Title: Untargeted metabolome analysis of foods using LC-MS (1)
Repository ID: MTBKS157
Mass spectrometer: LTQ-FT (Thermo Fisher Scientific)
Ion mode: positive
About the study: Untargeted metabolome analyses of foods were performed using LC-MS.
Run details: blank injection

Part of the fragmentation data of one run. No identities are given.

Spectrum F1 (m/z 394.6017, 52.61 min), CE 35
(164.9136 100)
(209.2312 58)
(215.2621 10)
(239.9382 29)
(242.9824 27)
(277.3404 28)
(288.1788 12)
(356.1218 38)
(359.3707 24)
(377.4583 31)

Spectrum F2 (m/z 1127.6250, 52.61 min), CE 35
(892.8821 49)
(939.5764 34)
(1005.6125 20)
(1087.0104 100)

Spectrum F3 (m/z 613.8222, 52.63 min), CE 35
(457.3124 38)
(465.9686 23)
(523.7125 100)
(557.9388 47)
(568.4149 52)
(578.0055 43)
(595.0858 62)
(604.8499 98)

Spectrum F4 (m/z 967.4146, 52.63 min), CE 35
(553.3170 48)
(619.6053 100)
(874.9755 32)

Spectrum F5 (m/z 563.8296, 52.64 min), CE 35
(193.9613 65)
(247.0809 33)
(359.0660 41)
(512.2737 89)
(522.0262 14)
(523.1933 19)
(533.3322 22)
(545.4012 73)
(546.3624 32)
(549.5762 25)
(554.7324 100)

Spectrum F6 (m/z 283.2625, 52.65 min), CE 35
(88.8625 6)
(121.0593 3)
(156.9558 2)
(162.9723 3)
(168.8092 4)
(183.0473 2)
(185.0331 9)
(194.9938 3)
(219.1662 3)
(223.0519 9)
(227.2356 4)
(241.0430 14)
(242.0812 3)
(265.1766 100)
(267.3318 13)

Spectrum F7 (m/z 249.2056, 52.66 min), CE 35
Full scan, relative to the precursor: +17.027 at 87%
(100.0527 21)
(101.0535 9)
(114.8769 60)
(173.0473 100)
(231.0144 55)
(232.1242 19)

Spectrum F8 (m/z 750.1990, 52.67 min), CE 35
(320.9954 54)
(576.8754 42)
(646.1188 32)
(732.0475 100)

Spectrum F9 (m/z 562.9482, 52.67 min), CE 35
(525.8014 100)
(545.3360 30)

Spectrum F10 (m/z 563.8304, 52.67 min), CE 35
(349.1982 8)
(371.0317 25)
(429.2657 36)
(457.2261 9)
(463.4639 32)
(495.1694 14)
(501.6879 100)
(509.3380 12)
(517.3682 18)
(547.5615 51)
(551.3600 9)
(554.7758 27)

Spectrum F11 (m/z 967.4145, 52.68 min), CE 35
(475.9681 64)
(586.8868 78)
(902.6791 52)
(912.2238 31)
(913.4212 29)
(949.6306 100)

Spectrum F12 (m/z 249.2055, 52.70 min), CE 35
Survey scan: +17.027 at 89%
(133.0988 2)
(152.9532 3)
(172.9676 100)
(175.0772 5)
(177.8765 3)
(191.0005 8)
(193.1534 3)
(203.0067 3)
(207.0602 6)
(231.1290 11)

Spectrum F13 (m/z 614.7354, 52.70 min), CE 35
(583.2780 86)
(587.5220 100)

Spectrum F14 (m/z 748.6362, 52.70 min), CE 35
(735.0508 100)

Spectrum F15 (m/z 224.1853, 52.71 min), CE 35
(182.8185 100)
(193.0023 2)
(201.0268 20)
(207.0271 75)

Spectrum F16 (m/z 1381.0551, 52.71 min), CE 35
(817.6774 20)
(858.6547 26)
(1225.6930 100)
(1298.4977 74)

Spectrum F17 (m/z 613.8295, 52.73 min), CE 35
(291.7029 100)
(335.2360 26)
(539.0554 58)
(552.3546 65)
(567.1597 64)

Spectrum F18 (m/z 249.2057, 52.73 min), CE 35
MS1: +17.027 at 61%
(132.9132 2)
(151.0927 4)
(154.9008 3)
(172.9532 100)
(174.8717 5)
(191.2403 5)
(206.9547 3)
(231.0586 17)

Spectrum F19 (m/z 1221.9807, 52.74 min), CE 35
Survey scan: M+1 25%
(524.1268 11)
(665.7228 9)
(765.7781 7)
(777.8917 4)
(779.0436 16)
(889.9736 29)
(978.0555 31)
(990.2714 31)
(1070.0895 7)
(1089.9801 100)
(1091.1470 31)

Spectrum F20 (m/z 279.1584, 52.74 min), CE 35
(135.9804 3)
(148.9252 41)
(167.0303 7)
(172.0409 4)
(175.1658 7)
(177.2206 5)
(190.8097 6)
(199.9673 3)
(204.7941 100)
(219.0797 3)
(233.0924 2)
(261.2060 13)
(262.1517 3)

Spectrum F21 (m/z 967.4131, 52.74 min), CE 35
(356.1296 24)
(367.1264 17)
(854.8697 100)

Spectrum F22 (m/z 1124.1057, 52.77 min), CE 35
(790.6240 63)
(991.9045 100)
(1026.4363 57)

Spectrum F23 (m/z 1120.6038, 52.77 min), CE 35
(778.1939 53)
(878.2732 39)
(990.0090 100)
(1021.1193 48)

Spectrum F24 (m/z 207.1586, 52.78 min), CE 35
(88.9145 20)
(118.9379 2)
(132.9742 41)
(144.9923 29)
(146.9826 3)
(150.9628 100)
(179.0356 5)
(189.0038 10)
(190.1329 2)

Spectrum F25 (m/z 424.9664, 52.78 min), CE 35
(255.2853 33)
(256.8268 34)
(268.7779 33)
(293.8758 73)
(299.0639 36)
(306.0758 29)
(307.3363 34)
(331.0308 100)
(337.9976 38)
(349.1072 23)
(375.2457 42)
(407.4827 32)

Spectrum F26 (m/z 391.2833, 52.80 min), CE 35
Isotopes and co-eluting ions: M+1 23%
(136.9880 5)
(149.0122 100)
(150.0357 27)
(150.8049 8)
(155.1365 5)
(166.9914 15)
(167.7926 13)
(170.9426 6)
(183.2164 4)
(191.1770 5)
(193.1257 11)
(249.2228 5)
(261.7059 6)
(280.3112 14)
(289.2856 6)
(305.0718 10)
(325.1189 7)
(342.9631 13)
(351.0230 10)
(356.8581 19)
(358.7259 6)
(374.1089 27)

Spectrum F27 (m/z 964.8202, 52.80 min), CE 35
(672.3716 100)

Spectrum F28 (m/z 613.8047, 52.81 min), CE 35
(457.2438 20)
(506.5590 100)
(566.0115 57)
(593.0397 58)

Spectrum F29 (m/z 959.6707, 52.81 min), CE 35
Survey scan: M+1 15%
(836.7253 9)
(889.8339 100)
(897.6872 14)

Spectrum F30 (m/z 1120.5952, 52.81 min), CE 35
(416.6894 36)
(646.1460 100)
(1083.9158 33)
